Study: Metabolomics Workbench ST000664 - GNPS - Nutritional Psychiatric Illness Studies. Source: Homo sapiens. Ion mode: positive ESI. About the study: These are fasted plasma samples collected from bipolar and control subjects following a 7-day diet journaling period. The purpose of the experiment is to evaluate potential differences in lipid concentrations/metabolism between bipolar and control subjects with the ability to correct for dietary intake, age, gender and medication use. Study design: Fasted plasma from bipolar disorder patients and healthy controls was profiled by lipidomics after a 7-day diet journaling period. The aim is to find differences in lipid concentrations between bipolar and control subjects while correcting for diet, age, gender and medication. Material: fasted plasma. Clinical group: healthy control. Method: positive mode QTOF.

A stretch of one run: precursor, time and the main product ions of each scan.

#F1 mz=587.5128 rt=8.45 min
<mz_array>587.518 59.063 552.506 195.041 199.176 313.261 398.388 314.271</mz_array>
<intensity_array>100 40 11 3 3 3 1 1</intensity_array>

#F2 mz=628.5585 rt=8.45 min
<mz_array>355.283 523.472 383.315 411.345 467.412 495.433 439.381 611.476 593.557 327.254 100.112 382.093 371.104 355.064</mz_array>
<intensity_array>100 68 48 27 16 14 14 12 10 10 8 6 6 4</intensity_array>

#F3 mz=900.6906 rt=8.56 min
<mz_array>900.680 841.606 253.090 717.612 195.036 706.682 695.630 842.683 59.063 897.791 184.071</mz_array>
<intensity_array>100 19 11 3 3 2 1 1 1 1 1</intensity_array>

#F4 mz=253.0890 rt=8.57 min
<mz_array>195.036 116.968 59.063 253.088 134.978 114.952 152.990 88.937</mz_array>
<intensity_array>100 71 46 15 6 3 2 2</intensity_array>

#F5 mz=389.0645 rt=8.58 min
<mz_array>195.036 116.968 371.054 389.064 134.978</mz_array>
<intensity_array>100 25 21 7 4</intensity_array>

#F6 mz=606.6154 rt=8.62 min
<mz_array>606.614 588.605 266.285 340.361 284.296 217.018 412.049 265.272 578.666 589.603</mz_array>
<intensity_array>100 24 22 5 4 1 1 1 1 1</intensity_array>

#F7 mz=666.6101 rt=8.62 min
<mz_array>631.560 369.351 648.624 367.317 339.290 630.623 649.561 59.062 311.294 264.269 229.221 135.122 618.615 337.277</mz_array>
<intensity_array>100 76 61 37 31 17 9 7 7 6 4 4 4 4</intensity_array>

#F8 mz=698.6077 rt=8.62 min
<mz_array>369.352 698.603 663.569 295.225 425.337 277.217 681.561 161.135 233.221 579.541 680.654 680.666 259.241 241.193</mz_array>
<intensity_array>100 63 11 8 7 5 4 4 4 4 3 3 3 2</intensity_array>

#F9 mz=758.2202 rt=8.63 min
<mz_array>758.219 281.051 503.104 429.090 341.020 415.036 355.070 221.085 184.073 147.065 326.965 299.063 207.033 295.103</mz_array>
<intensity_array>100 16 13 9 6 5 5 3 3 2 2 2 1 1</intensity_array>

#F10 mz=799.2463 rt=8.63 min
<mz_array>799.244 411.045 217.017 59.063 605.074 587.054 781.077 393.035 184.072 796.659 796.722</mz_array>
<intensity_array>100 28 15 10 10 4 3 2 1 1 1</intensity_array>

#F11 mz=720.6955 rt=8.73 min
<mz_array>720.696 579.535 59.063 644.629 184.072 605.549 703.575 662.641 369.351 702.525 264.273 718.397 616.809 296.294</mz_array>
<intensity_array>100 25 10 4 3 3 2 2 2 1 1 1 1 1</intensity_array>

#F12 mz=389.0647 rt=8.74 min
<mz_array>195.036 116.969 371.053 389.062 134.979 152.989</mz_array>
<intensity_array>100 26 23 7 4 2</intensity_array>

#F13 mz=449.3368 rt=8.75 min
<mz_array>449.336 59.063 195.039 197.042 255.099 420.323 388.916 373.059 254.088 196.037 414.494 391.072 388.979 272.975</mz_array>
<intensity_array>100 95 25 14 7 7 6 6 5 5 5 5 5 4</intensity_array>

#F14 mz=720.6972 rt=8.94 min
<mz_array>720.694 579.536 369.351 184.073 605.555 59.063 621.630 703.605 662.634 647.574 685.586 644.601 703.491 253.250</mz_array>
<intensity_array>100 95 18 13 8 7 6 6 5 4 4 3 2 2</intensity_array>

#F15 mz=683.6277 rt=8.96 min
<mz_array>683.625 672.623 59.062 386.349 384.321 410.333 578.530 383.320 385.354 681.413 385.339 368.344 665.669 409.323</mz_array>
<intensity_array>100 21 16 16 11 10 8 7 5 5 4 4 4 3</intensity_array>

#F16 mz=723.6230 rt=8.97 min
<mz_array>723.622 706.506 608.563 632.628 59.063 663.524 323.225 580.369 650.654 264.267 607.500 663.404 369.331 705.572</mz_array>
<intensity_array>100 69 20 19 16 15 14 13 7 6 4 3 3 3</intensity_array>

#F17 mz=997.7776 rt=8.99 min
<mz_array>997.786 429.374 445.365 430.380 488.428 485.402 487.430 504.436 307.298 935.688 939.729 165.092 463.378 935.552</mz_array>
<intensity_array>100 97 54 10 5 4 4 3 3 3 3 2 2 2</intensity_array>

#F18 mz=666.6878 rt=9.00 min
<mz_array>666.683 369.350 59.062 648.623 648.668 630.616 264.267 367.317 283.275 631.557 195.027 608.617 311.296 147.117</mz_array>
<intensity_array>100 26 13 7 6 5 4 3 2 2 2 2 2 1</intensity_array>

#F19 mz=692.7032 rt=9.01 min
<mz_array>692.700 674.640 59.062 634.646 657.596 577.522 393.332 307.263 675.563 339.292 657.561 369.347 675.608 370.349</mz_array>
<intensity_array>100 15 12 4 4 4 3 3 2 2 1 1 1 1</intensity_array>

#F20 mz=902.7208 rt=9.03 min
<mz_array>253.088 843.624 195.036 708.695 59.063 603.527 184.071 719.630 844.676 899.828</mz_array>
<intensity_array>100 36 25 13 7 7 5 5 3 2</intensity_array>

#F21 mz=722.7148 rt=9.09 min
<mz_array>722.711 59.063 646.648 705.491 278.289 704.696 607.563 720.370</mz_array>
<intensity_array>100 11 4 1 1 1 1 1</intensity_array>

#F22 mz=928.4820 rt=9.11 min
<mz_array>928.475 901.466 870.421 843.414 869.654 59.062 870.686 745.635</mz_array>
<intensity_array>100 12 6 3 2 2 1 1</intensity_array>

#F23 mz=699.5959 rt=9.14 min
<mz_array>699.599 601.517 579.531 686.640 429.304 370.347 579.572 601.564 697.234 105.000 59.066 447.250</mz_array>
<intensity_array>100 48 35 6 6 5 3 2 2 2 1 1</intensity_array>

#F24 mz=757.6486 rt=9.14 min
<mz_array>757.646 699.502 59.062 184.075 675.630 642.599 195.029 740.528 675.641 672.622 125.003 722.593</mz_array>
<intensity_array>100 10 7 6 2 2 1 1 1 1 1 1</intensity_array>

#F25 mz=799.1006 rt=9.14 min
<mz_array>411.048 217.018 605.074 799.100 393.037 587.048 587.075</mz_array>
<intensity_array>100 56 37 24 4 3 3</intensity_array>

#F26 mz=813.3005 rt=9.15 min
<mz_array>184.074 619.520 628.532 59.063 185.068 795.660 755.354</mz_array>
<intensity_array>100 15 7 7 4 3 3</intensity_array>

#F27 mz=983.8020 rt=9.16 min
<mz_array>429.373 983.795 445.368 503.421 430.379 925.745 427.352 446.367 789.615 417.372</mz_array>
<intensity_array>100 83 60 8 5 4 3 2 2 2</intensity_array>

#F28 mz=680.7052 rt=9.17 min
<mz_array>680.700 663.450 607.393 551.327 59.063 495.266 369.351 620.514 645.566 621.040 662.664 439.203 367.336 427.007</mz_array>
<intensity_array>100 67 20 17 14 12 11 6 4 4 3 3 2 2</intensity_array>

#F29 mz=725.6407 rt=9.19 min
<mz_array>725.639 59.063 666.488 542.496 646.651 708.567 648.654 195.034 667.380 664.662 605.550</mz_array>
<intensity_array>100 17 4 2 1 1 1 1 1 1 1</intensity_array>

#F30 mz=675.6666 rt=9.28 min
<mz_array>640.624 360.351 642.285 642.481 675.662 641.692 642.067 642.672 658.636 638.573 281.284 642.885 642.115 641.923</mz_array>
<intensity_array>100 42 11 10 8 7 7 7 6 6 3 3 2 2</intensity_array>

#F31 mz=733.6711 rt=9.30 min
<mz_array>640.625 733.670 360.351 642.631</mz_array>
<intensity_array>100 21 15 5</intensity_array>

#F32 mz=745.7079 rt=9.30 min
<mz_array>745.706 88.077 184.070 680.628 70.066 640.648 639.638</mz_array>
<intensity_array>100 30 2 2 1 1 1</intensity_array>

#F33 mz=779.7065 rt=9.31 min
<mz_array>744.623 122.081 762.635 474.334 697.597 726.610 221.049 473.332 732.601 222.050 237.045 761.661 420.259 104.071</mz_array>
<intensity_array>100 71 28 25 22 11 9 9 8 6 5 5 5 5</intensity_array>

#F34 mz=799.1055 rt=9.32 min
<mz_array>411.046 217.018 605.076 799.102 587.060 393.037</mz_array>
<intensity_array>100 56 31 16 4 3</intensity_array>

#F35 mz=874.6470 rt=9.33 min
<mz_array>680.619 874.648 217.018</mz_array>
<intensity_array>100 80 48</intensity_array>

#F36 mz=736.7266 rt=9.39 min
<mz_array>736.728 701.573 719.588 431.283 577.516 463.374 59.063 437.360 519.438 179.000 439.377 449.293 549.486 637.667</mz_array>
<intensity_array>100 30 17 12 10 9 9 8 7 7 7 5 5 4</intensity_array>

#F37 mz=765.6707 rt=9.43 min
<mz_array>680.621 765.663 580.538 59.062 703.587 747.693 107.968 689.582 703.629</mz_array>
<intensity_array>100 98 27 9 5 3 3 3 2</intensity_array>

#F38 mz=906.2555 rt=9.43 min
<mz_array>906.261 429.090 355.071 341.016 281.049 221.081 503.113 415.035 359.033 295.103 266.998 184.076 489.056 207.030</mz_array>
<intensity_array>100 18 14 5 3 3 2 1 1 1 1 1 1 1</intensity_array>

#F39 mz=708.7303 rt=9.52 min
<mz_array>708.729 59.062 369.351 411.367 690.702 673.617 650.681 691.493 593.601 691.590 437.330 370.355 593.559 385.352</mz_array>
<intensity_array>100 15 14 9 9 5 4 4 3 3 2 2 2 2</intensity_array>

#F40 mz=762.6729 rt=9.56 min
<mz_array>369.352 184.074 762.666 680.620 744.714 506.489 367.332 100.115 702.605 549.482 551.515 385.340 283.232 185.072</mz_array>
<intensity_array>100 84 63 59 10 9 7 6 5 4 4 4 4 4</intensity_array>

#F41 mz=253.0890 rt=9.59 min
<mz_array>195.036 116.968 59.063 253.089 134.978 114.951 152.988 88.937</mz_array>
<intensity_array>100 69 39 10 6 3 3 2</intensity_array>

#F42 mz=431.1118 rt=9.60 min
<mz_array>237.083 195.036 116.968 431.110 134.978 152.986</mz_array>
<intensity_array>100 66 17 10 3 2</intensity_array>

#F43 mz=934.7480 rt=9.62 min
<mz_array>934.743 623.501 625.517 917.720 613.484 339.287 615.489 621.484 337.271 647.496 899.727</mz_array>
<intensity_array>100 48 20 15 5 3 3 2 2 2 1</intensity_array>

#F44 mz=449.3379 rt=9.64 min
<mz_array>449.337 59.063 195.040 254.990 254.092 390.977 212.957 196.042</mz_array>
<intensity_array>100 88 19 12 7 7 4 4</intensity_array>

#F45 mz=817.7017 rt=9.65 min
<mz_array>817.702 759.575 184.075 758.580 520.445 185.077 757.602 496.449 59.062 600.502 573.491 546.487 519.443 546.454</mz_array>
<intensity_array>100 26 9 4 4 3 3 2 2 2 2 2 2 2</intensity_array>

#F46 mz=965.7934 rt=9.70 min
<mz_array>429.373 445.366 921.695 907.709 417.373 771.641 905.542 487.428 403.364 795.673 317.214 463.381 59.062 822.657</mz_array>
<intensity_array>100 63 26 13 10 6 5 5 4 4 3 3 3 2</intensity_array>

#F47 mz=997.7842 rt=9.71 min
<mz_array>445.365 997.776 503.420 939.708 921.705 429.369 446.365 485.412 446.387 939.732 915.690 403.355 428.359 427.351</mz_array>
<intensity_array>100 68 32 11 11 10 8 7 7 7 6 6 5 5</intensity_array>

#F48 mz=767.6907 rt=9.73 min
<mz_array>767.686 578.533 496.435 750.643 507.437 59.063 494.402 709.484 626.511 237.085 521.437 685.536 496.462 495.447</mz_array>
<intensity_array>100 9 7 6 6 5 4 4 2 2 2 1 1 1</intensity_array>

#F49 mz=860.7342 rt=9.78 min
<mz_array>860.727 549.486 551.501 843.708 577.518 575.498 587.465 601.518 561.452 589.478 59.063 547.461 573.478 573.500</mz_array>
<intensity_array>100 57 25 12 4 3 3 2 1 1 1 1 1 1</intensity_array>

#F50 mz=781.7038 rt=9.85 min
<mz_array>781.701 746.611 59.063 598.493 722.471 578.520 223.048 764.628 476.326 722.520 184.074 722.485 580.564 763.602</mz_array>
<intensity_array>100 12 10 6 5 4 3 3 3 2 2 2 2 2</intensity_array>

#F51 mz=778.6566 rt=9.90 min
<mz_array>778.668 743.616 473.326 221.047 577.515 761.625 507.440 505.419 491.337 535.470 725.601 522.526 479.403 521.456</mz_array>
<intensity_array>100 69 18 17 16 15 11 10 8 7 7 6 5 4</intensity_array>

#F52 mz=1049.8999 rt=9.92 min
<mz_array>1049.892 1031.899 184.073 631.615 767.637 195.037 795.660 936.551 1046.527 429.374 989.719 683.474 769.664 954.554</mz_array>
<intensity_array>100 16 12 1 1 1 1 1 1 1 1 1 1 1</intensity_array>

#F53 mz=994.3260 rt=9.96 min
<mz_array>994.330 369.120 221.083 295.105 207.035 281.049 355.069 443.143 411.044 647.509 977.765 977.305 671.508 978.769</mz_array>
<intensity_array>100 13 13 10 4 3 3 2 2 2 1 1 1 1</intensity_array>

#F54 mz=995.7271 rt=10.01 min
<mz_array>195.036 650.521 649.516 978.768 648.516 849.709 698.518 759.610 647.511 849.681 850.685 623.492 674.520 116.966</mz_array>
<intensity_array>100 51 22 21 18 10 8 7 6 6 6 6 5 4</intensity_array>

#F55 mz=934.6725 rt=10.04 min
<mz_array>934.674 849.694 876.721 876.690 916.827 890.706 917.763 852.604 929.727 637.501 852.715 588.505 612.599 621.479</mz_array>
<intensity_array>100 66 19 14 8 6 5 4 3 2 2 2 2 2</intensity_array>

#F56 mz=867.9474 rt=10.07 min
<mz_array>564.802 563.792 580.521 565.799 612.879 807.680 749.619 611.867 578.532 579.522 850.687 594.515 809.595 613.891</mz_array>
<intensity_array>100 53 50 44 42 34 32 26 24 21 19 19 18 16</intensity_array>

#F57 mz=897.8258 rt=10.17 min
<mz_array>880.745 600.506 602.521 598.490 576.506 599.503 601.518 575.502 597.486 624.505 604.536 626.521 862.733 603.532</mz_array>
<intensity_array>100 94 81 73 68 48 42 40 37 20 16 16 14 8</intensity_array>

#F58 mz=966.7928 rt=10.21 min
<mz_array>966.803 430.377 429.371 488.432 489.438 431.387 446.372 445.366 59.062 504.424 503.422 505.432 625.518 577.512</mz_array>
<intensity_array>100 30 24 10 10 9 7 7 4 3 2 2 2 1</intensity_array>

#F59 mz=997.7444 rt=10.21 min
<mz_array>195.036 997.733 650.520 652.537 980.757 116.967 429.376 847.757 851.713 877.721 651.537 698.519 649.501 649.524</mz_array>
<intensity_array>100 60 11 10 7 6 4 4 4 3 2 2 2 2</intensity_array>

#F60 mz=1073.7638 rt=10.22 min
<mz_array>1073.764 195.035 879.728 878.715 116.968 877.722</mz_array>
<intensity_array>100 82 40 7 4 2</intensity_array>

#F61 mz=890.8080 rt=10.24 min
<mz_array>577.517 579.531 575.498 599.499 603.533 601.515 573.484 873.745 855.731 59.063 591.507 263.240 617.502 872.850</mz_array>
<intensity_array>100 60 58 36 32 31 27 22 18 7 7 7 6 6</intensity_array>

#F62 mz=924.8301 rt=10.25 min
<mz_array>429.372 603.524 907.761 602.521 625.508 627.523 445.366 626.520 601.516 624.505 605.537 604.536 651.520 577.505</mz_array>
<intensity_array>100 51 47 47 25 24 23 20 18 18 12 12 11 10</intensity_array>

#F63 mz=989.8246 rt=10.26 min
<mz_array>989.820 904.739 59.063 953.704 929.668 930.669 877.730 929.708 599.502 929.641 575.497 893.678 116.107 972.824</mz_array>
<intensity_array>100 14 4 3 2 2 2 1 1 1 1 1 1 1</intensity_array>

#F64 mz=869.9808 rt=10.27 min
<mz_array>811.598 549.481 573.478 551.501 596.487 575.484 313.271 252.273 599.479 597.482 565.553 852.844 613.890 588.594</mz_array>
<intensity_array>100 99 65 61 57 37 37 29 25 25 25 23 19 19</intensity_array>

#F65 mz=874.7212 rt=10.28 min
<mz_array>577.508 576.505 601.509 857.746 600.506 575.498 574.490 579.525 578.521 603.525 599.503 602.521 573.486 839.735</mz_array>
<intensity_array>100 97 91 78 77 70 37 29 28 26 25 22 12 11</intensity_array>

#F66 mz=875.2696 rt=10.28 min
<mz_array>577.509 576.505 601.509 600.506 575.496 578.515 857.747 602.515 574.489 858.746 579.524 603.522 599.501 573.487</mz_array>
<intensity_array>100 81 76 51 49 38 38 30 23 23 21 18 13 6</intensity_array>

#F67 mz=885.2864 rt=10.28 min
<mz_array>885.287 580.825 866.829 612.883 581.835 877.725 613.891 563.499 867.825 564.504 579.818 597.494 868.738 586.590</mz_array>
<intensity_array>100 42 22 22 20 16 11 9 8 5 4 4 3 3</intensity_array>

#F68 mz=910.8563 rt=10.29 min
<mz_array>892.843 589.516 893.752 601.515 611.500 612.602 563.501 599.498 613.519 264.269 651.529 625.517 603.528 637.510</mz_array>
<intensity_array>100 40 26 19 18 15 15 13 12 11 10 9 7 6</intensity_array>

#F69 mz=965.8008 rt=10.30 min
<mz_array>965.810 445.368 429.374 488.435 430.377 503.422 59.064 504.432 111.093 485.410 427.359 307.305 880.721 60.066</mz_array>
<intensity_array>100 23 15 11 8 6 5 2 1 1 1 1 1 1</intensity_array>

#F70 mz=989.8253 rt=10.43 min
<mz_array>989.821 929.710 575.507 907.767 930.799 59.062 930.735 577.510 601.511 88.077 945.743 904.740 133.098 857.751</mz_array>
<intensity_array>100 54 9 8 6 6 5 4 3 3 3 2 2 2</intensity_array>

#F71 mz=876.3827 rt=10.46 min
<mz_array>602.520 576.504 578.519 577.511 603.524 575.501 579.523 601.517 859.761 604.536 858.757 605.539 263.237 265.252</mz_array>
<intensity_array>100 95 86 80 58 46 44 41 14 10 10 6 4 3</intensity_array>

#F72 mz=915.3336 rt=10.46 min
<mz_array>915.327 611.877 610.870 612.883 613.890 609.866 614.893 912.379 59.063</mz_array>
<intensity_array>100 93 87 71 34 15 5 3 2</intensity_array>

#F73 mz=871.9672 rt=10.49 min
<mz_array>574.590 572.577 575.504 574.491 597.496 813.709 854.743 572.602 573.482 250.250 854.832 576.511 252.269 599.496</mz_array>
<intensity_array>100 93 82 32 31 23 22 21 19 19 17 15 14 14</intensity_array>

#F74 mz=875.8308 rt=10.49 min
<mz_array>602.518 576.503 578.518 601.515 575.500 577.515 858.759 604.534 603.534 840.748 263.238 872.975 313.274 265.253</mz_array>
<intensity_array>100 92 86 71 71 66 43 27 12 8 7 7 4 4</intensity_array>

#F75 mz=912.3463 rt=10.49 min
<mz_array>608.860 609.865 607.852 610.872 611.876 612.884 894.859 613.887 606.845 603.529 601.513 591.535 599.502 614.622</mz_array>
<intensity_array>100 94 85 66 51 31 18 14 8 5 5 5 3 3</intensity_array>

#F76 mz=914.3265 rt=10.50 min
<mz_array>914.322 610.872 609.865 611.878 612.884 613.891 608.858 614.891 911.379 895.860</mz_array>
<intensity_array>100 66 61 53 32 14 8 2 2 2</intensity_array>

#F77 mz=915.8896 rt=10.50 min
<mz_array>611.878 612.884 613.890 610.873 59.064 614.894 609.866</mz_array>
<intensity_array>100 87 38 28 23 4 3</intensity_array>

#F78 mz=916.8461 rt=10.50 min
<mz_array>612.884 613.891 611.879 59.064 614.895 610.871</mz_array>
<intensity_array>100 64 45 9 7 5</intensity_array>

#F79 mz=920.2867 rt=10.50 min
<mz_array>615.897 614.894 613.891 616.900 612.886</mz_array>
<intensity_array>100 94 40 6 3</intensity_array>

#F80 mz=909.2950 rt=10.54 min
<mz_array>909.291 605.841 606.845 607.853 608.859 604.833 609.867 610.867 611.877 905.745 613.896 612.870 612.895 603.540</mz_array>
<intensity_array>100 14 14 12 12 11 9 6 5 5 1 1 1 1</intensity_array>

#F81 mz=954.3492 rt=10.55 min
<mz_array>954.339 59.063 760.585 654.547 936.803 604.537 937.810 605.539 656.576 655.557 653.537 603.513 631.560 603.536</mz_array>
<intensity_array>100 5 3 2 2 1 1 1 1 1 1 1 1 1</intensity_array>

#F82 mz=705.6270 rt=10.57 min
<mz_array>705.626 59.062 369.353 184.074 257.222 313.288 203.184 243.215 259.240 215.180 261.256 147.115 175.151 287.287</mz_array>
<intensity_array>100 38 26 4 4 4 3 3 2 2 2 2 2 2</intensity_array>

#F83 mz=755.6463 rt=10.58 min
<mz_array>755.642 59.063 696.574 369.349 738.595 510.459 370.357 670.559 593.541 720.590 719.564 637.404 481.429 184.072</mz_array>
<intensity_array>100 23 10 4 3 3 2 2 1 1 1 1 1 1</intensity_array>

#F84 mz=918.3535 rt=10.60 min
<mz_array>918.348 613.890 612.884 614.891 59.063</mz_array>
<intensity_array>100 88 9 9 7</intensity_array>

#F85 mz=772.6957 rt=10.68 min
<mz_array>772.697 100.113 343.195 344.198 184.074 370.353 370.379 83.087 671.545 369.358 147.117 149.133 189.165 185.078</mz_array>
<intensity_array>100 29 22 16 11 6 3 2 2 1 1 1 1 1</intensity_array>

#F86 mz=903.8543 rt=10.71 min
<mz_array>604.536 603.533 602.521 606.552 601.518 605.548 886.791 630.554 578.521 900.911 265.252</mz_array>
<intensity_array>100 62 29 25 15 13 12 4 3 2 2</intensity_array>

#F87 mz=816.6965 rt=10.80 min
<mz_array>816.700 758.566 184.073 185.076 798.688 756.571 671.572</mz_array>
<intensity_array>100 39 20 2 2 1 1</intensity_array>

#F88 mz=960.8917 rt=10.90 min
<mz_array>737.642 943.807 673.516 645.524 415.358 441.372 175.076 693.654</mz_array>
<intensity_array>100 48 16 14 6 5 2 2</intensity_array>

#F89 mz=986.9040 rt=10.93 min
<mz_array>986.904 909.779 969.838 100.112 689.598 603.525 641.577 605.521 792.625 704.701 751.619 369.350 969.641 195.036</mz_array>
<intensity_array>100 7 7 5 1 1 1 1 1 1 1 1 1 1</intensity_array>

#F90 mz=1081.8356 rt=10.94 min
<mz_array>1081.834 195.036 1021.959 370.352 116.967 369.349 134.980 184.073</mz_array>
<intensity_array>100 65 5 4 4 2 2 2</intensity_array>

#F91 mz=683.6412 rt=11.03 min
<mz_array>683.639 59.063 579.525 195.036 429.090 666.456 369.355 341.024 221.088 610.389 266.995 623.299 585.532 355.076</mz_array>
<intensity_array>100 66 8 8 7 7 6 5 4 4 3 3 3 3</intensity_array>
